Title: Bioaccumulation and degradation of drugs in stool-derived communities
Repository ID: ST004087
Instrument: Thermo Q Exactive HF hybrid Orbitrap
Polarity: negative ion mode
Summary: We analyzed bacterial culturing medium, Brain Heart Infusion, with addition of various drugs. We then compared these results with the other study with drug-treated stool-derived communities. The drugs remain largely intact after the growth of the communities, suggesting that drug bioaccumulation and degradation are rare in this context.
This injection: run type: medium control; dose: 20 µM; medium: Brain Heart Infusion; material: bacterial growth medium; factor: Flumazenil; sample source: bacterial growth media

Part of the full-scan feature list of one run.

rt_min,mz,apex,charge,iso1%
3.19,78.958,3.0e5,-,-
3.19,191.009,1.8e5,-,-
3.20,68.995,9.0e5,-,-
3.20,111.008,8.8e5,-,-
3.20,96.959,5.0e5,-,-
3.20,190.974,2.9e5,1,7
3.24,102.948,3.3e5,-,-
3.24,112.963,1.6e5,-,-
3.25,111.008,8.2e5,-,-
3.25,113.006,1.7e5,-,-
3.26,89.024,1.1e6,-,-
3.26,488.870,5.9e5,1,18
3.26,61.987,4.8e5,-,-
3.26,366.401,3.0e5,2,30
3.26,199.941,2.6e5,-,-
3.27,174.956,1.2e6,1,3
3.27,235.926,3.1e5,-,-
3.27,112.964,1.4e5,-,-
3.27,243.931,1.0e6,2,17
3.27,116.928,5.2e5,-,-
3.27,242.934,1.5e5,2,20
3.28,111.008,6.8e5,-,-
3.29,191.069,3.3e5,-,-
3.29,190.974,2.2e5,-,-
3.29,232.931,2.0e5,-,-
3.29,245.947,1.5e5,-,-
3.30,111.008,6.8e5,-,-
3.31,341.908,2.1e5,-,-
3.31,247.922,1.7e5,-,-
3.33,68.995,9.1e5,-,-
3.33,188.933,1.6e5,-,-
3.34,207.931,1.5e5,-,-
3.35,61.987,6.5e5,-,-
3.36,89.024,1.1e6,-,-
3.36,116.928,6.0e5,-,-
3.36,389.862,1.5e5,-,-
3.37,180.973,7.4e5,-,-
3.37,154.974,2.5e5,-,-
3.37,178.977,2.1e5,-,-
3.38,190.972,1.9e5,-,-
3.38,230.956,1.4e5,-,-
3.38,152.978,1.5e5,-,-
3.39,206.972,1.6e5,-,-
3.39,75.008,2.5e5,-,-
3.40,89.024,1.2e6,-,-
3.40,191.069,1.6e5,-,-
3.41,116.928,6.7e5,-,-
3.41,61.987,8.2e5,-,-
3.42,336.859,2.2e5,-,-
3.44,68.995,1.1e6,-,-
3.44,116.928,8.2e5,-,-
3.44,102.948,3.0e5,-,-
3.44,112.963,2.1e5,-,-
3.44,68.995,1.3e6,-,-
3.44,130.087,1.0e6,-,-
3.44,61.987,8.3e5,-,-
3.44,187.941,3.9e5,-,-
3.45,113.006,2.0e5,-,-
3.47,146.938,1.3e6,-,-
3.49,112.962,2.0e5,-,-
3.49,146.938,1.3e6,-,-
3.51,146.938,1.3e6,-,-
3.53,130.087,9.7e5,-,-
3.53,116.928,1.2e6,-,-
3.56,226.978,1.6e5,-,-
3.57,146.938,1.1e6,-,-
3.57,196.894,5.4e5,-,-
3.57,173.926,2.4e5,-,-
3.59,116.928,1.3e6,-,-
3.61,111.008,2.3e5,-,-
3.61,113.006,2.3e5,-,-
3.63,134.864,1.5e5,-,-
3.63,180.899,1.5e5,-,-
3.66,264.882,1.9e5,-,-
3.66,116.928,1.2e6,-,-
3.67,132.867,2.3e5,-,-
3.67,187.861,2.0e5,-,-
3.69,130.087,1.0e6,-,-
3.70,164.956,3.9e5,-,-
3.70,111.008,2.4e5,-,-
3.70,160.841,2.1e5,-,-
3.70,146.938,8.8e5,-,-
3.70,258.916,2.4e5,-,-
3.74,162.839,2.1e5,-,-
3.75,112.963,1.9e5,-,-
3.77,61.987,9.3e5,-,-
3.78,197.963,3.4e5,-,-
3.78,116.928,1.5e6,-,-
3.79,181.947,1.4e5,-,-
3.79,115.920,4.5e5,-,-
3.79,146.965,4.4e5,-,-
3.79,100.933,3.7e5,-,-
3.79,299.919,2.2e5,-,-
3.79,117.928,1.9e5,-,-
3.79,240.911,1.4e5,-,-
